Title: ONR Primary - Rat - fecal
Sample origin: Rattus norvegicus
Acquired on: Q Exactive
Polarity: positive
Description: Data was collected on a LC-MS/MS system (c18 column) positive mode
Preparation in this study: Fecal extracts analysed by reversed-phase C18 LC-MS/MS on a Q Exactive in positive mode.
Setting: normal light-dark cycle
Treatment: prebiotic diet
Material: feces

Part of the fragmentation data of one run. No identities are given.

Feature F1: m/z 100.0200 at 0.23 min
56.9653 (99), 58.9538 (49), 58.9983 (705), 59.9991 (40), 77.0087 (508), 82.0140 (999), 83.0145 (42), 95.0191 (88)

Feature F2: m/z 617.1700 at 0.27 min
158.9963 (159), 173.0123 (205), 185.0124 (199), 203.0233 (142), 291.0394 (140), 293.0545 (917), 309.0495 (146), 311.0648 (908), 455.1085 (153), 617.1685 (999)

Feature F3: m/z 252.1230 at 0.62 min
55.0548 (261), 83.0496 (111), 84.0809 (211), 101.0599 (588), 112.0760 (218), 152.0703 (682), 153.1023 (237), 229.0402 (87), 234.1133 (208), 252.1217 (999)

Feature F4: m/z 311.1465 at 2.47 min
84.0814 (60), 86.0966 (46), 89.0600 (31), 95.0491 (34), 133.0847 (33), 147.1131 (80), 211.0758 (75), 292.1537 (40), 293.1363 (44), 311.1465 (999)

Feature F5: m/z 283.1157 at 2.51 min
72.9153 (33), 89.0601 (39), 115.9530 (37), 120.0815 (36), 134.0970 (59), 159.0811 (37), 162.8585 (32), 181.1030 (47), 217.0199 (38), 283.1160 (999)

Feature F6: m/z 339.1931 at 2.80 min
83.0857 (45), 126.0915 (143), 136.0762 (37), 181.0978 (32), 182.0820 (37), 194.1179 (100), 196.0969 (999), 197.0814 (150)

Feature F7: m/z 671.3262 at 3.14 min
204.0637 (177), 213.1245 (33), 347.1584 (999), 348.1621 (113), 640.6362 (30)

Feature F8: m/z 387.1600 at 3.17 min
108.0811 (35), 166.0861 (117), 180.1021 (999), 181.1056 (90), 208.0968 (180), 245.1649 (38), 262.0748 (46), 290.1104 (45), 305.1860 (129)

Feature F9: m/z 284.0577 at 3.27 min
107.0491 (145), 108.0527 (88), 187.0057 (80), 225.0223 (43), 237.1645 (34), 243.0314 (82), 261.0421 (999), 262.0454 (46), 265.1127 (109), 279.0531 (51)

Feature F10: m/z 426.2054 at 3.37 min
81.0704 (95), 93.0702 (35), 109.1018 (36), 119.0164 (38), 126.0921 (30), 180.1020 (999), 246.0854 (103), 301.1194 (40), 409.2748 (56)

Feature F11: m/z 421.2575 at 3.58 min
93.0699 (558), 161.0964 (947), 189.1278 (516), 205.1228 (483), 207.1386 (604), 234.1489 (612), 349.2175 (618), 367.2283 (907), 385.2387 (999), 403.2479 (989)

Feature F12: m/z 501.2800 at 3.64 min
93.0704 (65), 95.0855 (70), 109.0645 (70), 121.0649 (112), 159.1163 (75), 180.1027 (72), 204.0226 (67), 206.0570 (62), 403.2504 (153), 501.2791 (999)

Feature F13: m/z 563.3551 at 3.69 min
53.9469 (54), 70.0655 (82), 157.8006 (67), 224.7813 (68), 272.0580 (101), 399.0725 (84), 563.3588 (999)

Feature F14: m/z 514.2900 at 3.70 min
119.1218 (45), 148.1788 (46), 174.0240 (56), 178.0865 (263), 207.1142 (47), 222.1129 (999), 230.9960 (60), 461.2910 (54), 514.2897 (913)

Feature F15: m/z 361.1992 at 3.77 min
109.1014 (42), 319.1882 (999), 320.1917 (339), 343.1517 (107), 361.1993 (321)

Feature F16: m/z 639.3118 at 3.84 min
212.0660 (629), 224.0462 (57), 224.0663 (985), 345.1557 (999), 346.1590 (51), 389.0990 (53), 389.1450 (658), 470.2404 (189), 514.2288 (573), 639.3132 (125)

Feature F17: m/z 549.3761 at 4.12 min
80.9486 (54), 86.0167 (43), 108.1233 (44), 118.8967 (45), 148.9848 (43), 180.1028 (105), 363.2517 (62), 379.2458 (59), 469.8374 (49), 549.3842 (999)

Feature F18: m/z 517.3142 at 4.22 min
95.0491 (59), 95.0856 (87), 109.1015 (86), 121.1014 (123), 139.1830 (81), 164.0698 (123), 290.3418 (77), 496.9274 (77), 517.3130 (999)

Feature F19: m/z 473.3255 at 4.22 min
81.0703 (232), 93.0702 (225), 95.0856 (126), 107.0855 (115), 109.1014 (226), 119.0858 (128), 121.1013 (235), 147.1170 (202), 455.3189 (119), 473.3319 (999)

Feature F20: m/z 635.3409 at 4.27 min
148.0735 (191), 202.0840 (438), 204.0634 (147), 206.0790 (197), 327.1682 (152), 331.1629 (999), 332.1654 (78)

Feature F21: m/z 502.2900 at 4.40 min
93.0699 (19), 95.0854 (26), 107.0856 (20), 109.1012 (32), 119.0851 (27), 121.1017 (22), 140.0682 (21), 143.0848 (20), 161.1327 (20), 502.2962 (999)

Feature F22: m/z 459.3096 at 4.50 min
81.0702 (990), 95.0856 (999), 107.0862 (662), 109.1015 (922), 119.0859 (542), 121.1015 (870), 135.1179 (616), 145.1016 (885), 147.1183 (521), 159.1178 (565)

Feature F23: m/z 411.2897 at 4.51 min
81.0701 (329), 95.0857 (328), 109.1013 (254), 145.1012 (253), 159.1171 (336), 281.2261 (288), 357.2419 (432), 358.2451 (241), 393.2757 (248), 411.2871 (999)

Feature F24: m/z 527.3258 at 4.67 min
150.0915 (79), 328.2009 (110), 342.2184 (999), 343.2218 (75), 370.2121 (86), 384.2286 (223), 388.2220 (104), 402.2382 (223), 467.3052 (59), 527.3300 (327)

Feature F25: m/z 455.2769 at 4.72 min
81.0702 (110), 95.0858 (145), 107.0858 (144), 109.1014 (179), 119.0853 (94), 121.1014 (117), 133.1011 (119), 149.0960 (67), 159.1170 (65), 455.2741 (999)

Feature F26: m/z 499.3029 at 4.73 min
90.9769 (999), 93.0707 (866), 95.0855 (673), 107.0860 (871), 133.1014 (945), 145.1008 (716), 150.9736 (652), 159.1174 (722), 362.8419 (725), 481.2959 (722)

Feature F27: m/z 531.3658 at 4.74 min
184.1189 (17), 186.0105 (18), 345.2426 (43), 361.2370 (36), 399.6695 (21), 447.3118 (22), 531.3696 (999)

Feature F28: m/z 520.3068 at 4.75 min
81.0701 (65), 318.1980 (86), 520.3018 (999)

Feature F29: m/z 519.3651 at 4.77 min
119.0858 (100), 120.9998 (51), 121.1016 (110), 149.0965 (69), 225.7417 (60), 369.1457 (55), 519.3682 (999)

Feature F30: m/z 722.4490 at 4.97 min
166.0871 (69), 168.1019 (145), 180.1021 (999), 181.1055 (40), 287.1756 (97), 293.1865 (34), 305.1859 (268), 430.2697 (339)
